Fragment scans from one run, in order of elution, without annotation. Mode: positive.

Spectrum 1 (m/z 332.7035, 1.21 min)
84.0837 [55]
86.0959 [57]
105.0330 [235]
129.1021 [116]
149.0594 [1000]
150.0621 [118]

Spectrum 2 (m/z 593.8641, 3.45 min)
86.0971 [183]
129.1024 [186]
131.1182 [289]
226.1550 [266]
242.1501 [280]
279.1346 [1000]
280.1383 [201]
455.2975 [126]
554.3674 [217]
593.8647 [161]

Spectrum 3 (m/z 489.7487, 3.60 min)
127.0861 [85]
136.0765 [115]
142.0864 [249]
187.1083 [1000]
188.1112 [100]
189.0877 [108]
217.0819 [114]
356.1577 [97]
382.7011 [383]
383.2022 [201]

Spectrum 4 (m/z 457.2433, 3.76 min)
129.1026 [101]
136.0759 [207]
169.1340 [183]
197.1282 [237]
263.1404 [1000]
264.1441 [166]
275.1494 [136]
348.1933 [107]
360.1928 [807]
361.1953 [139]

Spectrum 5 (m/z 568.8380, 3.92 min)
70.0659 [84]
129.1022 [83]
198.1236 [76]
213.0881 [155]
226.1181 [374]
230.1136 [1000]
231.1186 [108]
339.2036 [204]
468.2452 [327]
469.2473 [102]

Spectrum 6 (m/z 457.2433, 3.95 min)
86.0978 [174]
119.0502 [79]
132.1028 [161]
136.0759 [1000]
137.0791 [109]
251.1140 [98]
269.1251 [434]
286.1505 [232]
421.2173 [97]
449.2188 [87]

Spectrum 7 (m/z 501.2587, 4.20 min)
70.0665 [245]
136.0760 [280]
155.0815 [386]
183.1481 [265]
213.0878 [283]
230.1143 [1000]
231.1162 [146]
261.1248 [274]
337.2236 [340]
365.2162 [169]

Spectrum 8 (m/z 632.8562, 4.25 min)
116.0711 [829]
155.0837 [490]
169.1335 [845]
181.0980 [527]
197.1297 [452]
199.1073 [948]
209.0917 [1000]
227.1028 [617]
280.1693 [553]
326.1696 [490]

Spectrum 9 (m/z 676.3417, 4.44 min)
70.0665 [115]
104.0540 [109]
120.0815 [134]
166.0868 [123]
213.1236 [412]
217.1342 [163]
226.1552 [278]
263.1396 [1000]
264.1416 [161]
376.1691 [167]

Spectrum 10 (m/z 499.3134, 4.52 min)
70.0667 [399]
86.0966 [522]
155.0825 [463]
183.1512 [825]
211.1475 [446]
231.1705 [746]
239.1506 [589]
265.1676 [960]
313.6913 [1000]
327.6883 [502]

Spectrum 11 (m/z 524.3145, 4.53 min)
86.0974 [91]
136.0760 [1000]
137.0806 [110]
249.1603 [299]
258.1085 [129]
271.1770 [93]
277.1555 [78]
288.2042 [103]
401.2871 [93]
514.3734 [90]

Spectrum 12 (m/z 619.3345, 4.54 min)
120.0805 [204]
217.1345 [132]
219.1492 [260]
247.1436 [123]
393.9713 [175]
415.9738 [147]
475.9937 [182]
477.9902 [326]
540.0065 [1000]
558.0183 [371]

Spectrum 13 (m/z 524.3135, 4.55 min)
86.0967 [101]
136.0758 [1000]
137.0798 [121]
249.1602 [288]
258.1088 [101]
271.1754 [86]
288.2025 [90]
371.1923 [79]
401.2888 [77]
514.3713 [89]

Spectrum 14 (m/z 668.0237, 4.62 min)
120.0805 [95]
229.1547 [252]
245.1226 [83]
326.2074 [113]
376.2272 [144]
473.2754 [964]
474.2746 [155]
540.0031 [73]
622.0286 [1000]
623.0370 [163]

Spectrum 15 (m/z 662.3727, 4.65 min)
197.1289 [86]
245.1134 [1000]
246.1159 [134]
298.1771 [198]
342.1810 [129]
397.2458 [283]
455.2658 [147]
496.3140 [252]
497.3164 [86]
583.3244 [208]

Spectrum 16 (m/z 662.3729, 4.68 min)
245.1130 [1000]
246.1166 [114]
298.1766 [236]
342.1794 [170]
355.1657 [112]
397.2464 [343]
455.2648 [152]
496.3134 [252]
583.3190 [167]
622.0304 [301]

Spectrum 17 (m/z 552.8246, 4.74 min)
86.0973 [229]
136.0759 [872]
193.0977 [1000]
194.1007 [130]
221.0923 [330]
258.1092 [168]
288.2037 [216]
371.1931 [171]
401.2880 [216]
514.3721 [201]

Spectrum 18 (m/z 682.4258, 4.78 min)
86.0970 [397]
185.1651 [1000]
211.1448 [532]
213.1591 [556]
231.1705 [916]
404.7278 [441]
510.8032 [911]
511.3042 [632]
567.3458 [550]
567.8447 [426]

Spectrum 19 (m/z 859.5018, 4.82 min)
169.1337 [528]
197.1282 [399]
230.1133 [452]
231.1701 [302]
258.1088 [628]
441.3079 [358]
730.9510 [395]
731.4537 [370]
850.9975 [339]
859.5019 [1000]

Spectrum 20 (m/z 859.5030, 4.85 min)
169.1340 [594]
197.1286 [423]
230.1138 [610]
231.1732 [373]
258.1089 [756]
730.9548 [389]
731.4517 [485]
850.4988 [385]
851.0016 [394]
859.4985 [1000]

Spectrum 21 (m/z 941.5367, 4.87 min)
136.0760 [382]
181.0977 [248]
292.1298 [765]
421.1727 [607]
441.3073 [258]
730.3781 [194]
730.9538 [218]
825.9536 [163]
826.4534 [156]
941.5360 [1000]

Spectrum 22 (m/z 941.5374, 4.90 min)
136.0760 [537]
181.0980 [365]
231.1715 [220]
292.1298 [1000]
421.1728 [817]
441.3088 [324]
730.3779 [220]
730.9537 [241]
731.4556 [204]
941.5370 [999]

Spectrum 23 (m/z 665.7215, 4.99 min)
86.0982 [128]
136.0773 [122]
169.1326 [94]
197.1291 [71]
211.1466 [62]
231.1724 [84]
258.1102 [73]
277.1566 [64]
622.0284 [1000]
623.0372 [96]

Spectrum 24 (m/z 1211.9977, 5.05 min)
245.1141 [1000]
246.1174 [99]
455.2651 [78]
472.2938 [86]
486.2612 [59]
583.3240 [334]
584.3211 [127]
827.4274 [145]
828.4308 [107]
887.9737 [73]

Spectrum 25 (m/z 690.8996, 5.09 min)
86.0968 [191]
136.0755 [1000]
137.0799 [113]
249.1600 [505]
250.1625 [116]
277.1539 [215]
278.1557 [81]
288.2050 [83]
334.1780 [219]
642.4318 [99]

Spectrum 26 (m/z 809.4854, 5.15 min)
217.1342 [63]
245.1281 [52]
342.1831 [82]
376.2224 [172]
473.2769 [1000]
474.2805 [309]
475.2821 [67]
573.3520 [62]
638.3506 [54]
751.4367 [63]

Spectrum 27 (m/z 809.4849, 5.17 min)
217.1329 [46]
245.1297 [74]
279.1694 [58]
342.1828 [48]
376.2227 [181]
473.2769 [1000]
474.2805 [329]
475.2828 [78]
638.3513 [45]
751.4352 [68]

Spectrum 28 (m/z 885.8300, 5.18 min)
199.1085 [293]
227.1041 [613]
326.1711 [563]
342.1833 [283]
455.2650 [338]
475.2243 [812]
566.3308 [1000]
567.3326 [338]
583.3239 [727]
584.3273 [353]

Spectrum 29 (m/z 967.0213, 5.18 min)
136.0738 [382]
227.1039 [816]
231.1693 [319]
326.1721 [423]
342.1830 [347]
455.2652 [414]
475.2224 [1000]
583.3257 [846]
584.3265 [331]
638.3490 [471]

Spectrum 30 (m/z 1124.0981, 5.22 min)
197.1301 [169]
227.1040 [486]
326.1696 [374]
455.2659 [193]
475.2259 [1000]
476.2235 [193]
583.3226 [702]
584.3223 [218]
638.3514 [285]
1057.5396 [357]

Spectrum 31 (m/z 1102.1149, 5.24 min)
227.1034 [380]
326.1730 [281]
342.1859 [133]
475.2247 [1000]
476.2276 [263]
583.3232 [357]
603.2792 [122]
751.4276 [120]
1057.5359 [365]
1058.5452 [161]

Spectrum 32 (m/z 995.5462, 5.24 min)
213.1616 [262]
227.1024 [569]
326.1734 [419]
342.1830 [257]
455.2654 [320]
475.2213 [800]
583.3248 [1000]
584.3270 [314]
638.3518 [417]
944.5082 [254]

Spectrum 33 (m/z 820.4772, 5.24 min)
183.1498 [105]
201.1235 [119]
211.1444 [116]
245.1274 [102]
279.1753 [88]
376.2227 [210]
473.2774 [1000]
474.2794 [291]
763.9462 [110]
764.4329 [92]

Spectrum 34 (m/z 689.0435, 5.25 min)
136.0759 [245]
142.0878 [127]
187.1085 [1000]
215.1026 [106]
401.2893 [208]
469.7365 [117]
617.3458 [169]
617.6798 [194]
618.0084 [148]
642.4260 [214]

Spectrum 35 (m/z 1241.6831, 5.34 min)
245.1153 [1000]
441.3064 [784]
583.3274 [470]
730.9546 [645]
864.4528 [646]
864.9513 [559]
920.9930 [483]
1131.0699 [458]
1131.5839 [471]
1151.6864 [558]

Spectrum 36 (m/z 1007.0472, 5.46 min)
227.1023 [731]
249.1272 [334]
300.1930 [457]
326.1726 [392]
340.1622 [380]
453.2474 [356]
455.2640 [321]
475.2213 [1000]
583.3238 [744]
638.3505 [401]

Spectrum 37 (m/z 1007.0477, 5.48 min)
227.1040 [718]
300.1917 [470]
326.1705 [477]
340.1600 [463]
453.2463 [378]
455.2665 [308]
475.2239 [1000]
583.3224 [703]
584.3260 [399]
638.3508 [382]

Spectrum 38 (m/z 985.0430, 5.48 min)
227.1031 [779]
249.1280 [340]
326.1703 [429]
340.1619 [516]
455.2648 [309]
475.2223 [906]
583.3257 [1000]
584.3270 [469]
638.3516 [395]
925.0086 [280]

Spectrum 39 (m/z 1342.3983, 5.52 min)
227.1040 [353]
326.1731 [398]
457.2656 [292]
475.2235 [1000]
476.2265 [281]
583.3254 [701]
584.3305 [258]
638.3538 [248]
1032.6041 [268]
1057.5354 [319]

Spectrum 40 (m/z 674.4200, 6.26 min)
186.0701 [56]
201.0927 [130]
202.1006 [35]
245.0835 [1000]
246.0883 [153]
247.0798 [44]

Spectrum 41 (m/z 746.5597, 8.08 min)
73.0296 [52]
89.0589 [116]
133.0861 [271]
177.1113 [103]
184.0733 [1000]
185.0776 [52]
247.1975 [55]
547.3356 [135]
548.3397 [60]
575.5035 [57]

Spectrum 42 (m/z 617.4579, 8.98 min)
331.9529 [31]
393.9713 [45]
413.9793 [41]
415.9722 [46]
455.9882 [47]
475.9948 [59]
477.9902 [112]
540.0065 [286]
558.0172 [94]
617.4605 [1000]

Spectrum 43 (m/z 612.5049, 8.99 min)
169.1960 [1000]
257.2419 [967]

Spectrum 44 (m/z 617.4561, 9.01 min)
331.9574 [77]
393.9711 [197]
413.9786 [86]
415.9713 [167]
455.9857 [135]
475.9935 [203]
477.9884 [328]
540.0063 [890]
558.0163 [343]
617.4611 [1000]

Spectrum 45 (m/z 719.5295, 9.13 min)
184.0752 [8]
365.1064 [8]
575.5073 [7]
577.5132 [9]
719.5270 [1000]

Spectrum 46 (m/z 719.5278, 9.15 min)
184.0759 [7]
575.5004 [15]
577.4861 [7]
577.5236 [10]
719.5286 [1000]

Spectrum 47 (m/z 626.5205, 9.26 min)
113.1335 [43]
169.1959 [126]
175.1317 [41]
213.2225 [84]
301.2760 [122]
478.9921 [41]
541.0115 [122]
559.0181 [42]
623.0316 [1000]
624.0355 [331]

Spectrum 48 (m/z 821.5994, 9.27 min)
184.0736 [1000]
185.0772 [61]
821.5957 [690]

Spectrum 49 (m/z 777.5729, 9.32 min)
146.9811 [7]
183.0394 [6]
184.0731 [34]
631.5648 [8]
639.5001 [19]
723.4882 [14]
777.5692 [1000]

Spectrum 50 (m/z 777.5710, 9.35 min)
146.9823 [7]
169.1956 [5]
184.0743 [77]
639.4991 [6]
777.5694 [1000]

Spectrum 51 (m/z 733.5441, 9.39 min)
184.0742 [81]
605.5527 [5]
733.5444 [1000]

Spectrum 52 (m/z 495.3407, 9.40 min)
494.4787 [23]
494.5659 [1000]
495.3416 [171]
495.5700 [486]
495.8393 [141]

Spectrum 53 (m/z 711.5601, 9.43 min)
89.0593 [131]
127.1501 [72]
131.1079 [64]
169.1988 [66]
177.1110 [93]
239.2428 [92]
257.2499 [125]
263.2371 [62]
575.5031 [1000]
576.5039 [112]

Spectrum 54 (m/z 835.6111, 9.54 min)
575.5015 [24]
576.4991 [11]
577.5133 [10]
833.5982 [6]
835.6116 [1000]

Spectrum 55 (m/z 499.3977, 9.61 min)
333.1890 [15]
496.5757 [24]
499.3965 [1000]

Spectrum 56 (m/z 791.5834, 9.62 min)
184.0739 [35]
664.6230 [18]
791.5854 [1000]

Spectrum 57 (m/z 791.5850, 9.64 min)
89.0608 [5]
184.0730 [48]
185.0768 [7]
664.6201 [15]
665.6268 [9]
788.6014 [5]
791.5858 [1000]

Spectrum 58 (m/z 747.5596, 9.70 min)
747.5590 [1000]

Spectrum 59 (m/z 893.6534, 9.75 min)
893.4072 [6]
893.6539 [1000]

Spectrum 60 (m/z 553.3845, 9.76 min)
133.0871 [29]
333.1957 [40]
377.2170 [35]
550.6266 [231]
551.6370 [65]
553.3816 [1000]

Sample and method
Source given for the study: food metagenome
Mass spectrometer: maXis
Study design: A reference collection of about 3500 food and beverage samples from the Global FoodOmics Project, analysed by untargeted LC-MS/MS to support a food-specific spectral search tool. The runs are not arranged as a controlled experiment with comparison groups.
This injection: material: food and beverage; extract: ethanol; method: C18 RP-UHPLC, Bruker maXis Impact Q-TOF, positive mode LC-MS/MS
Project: Global Foodomics dataset 3500
Tags: food
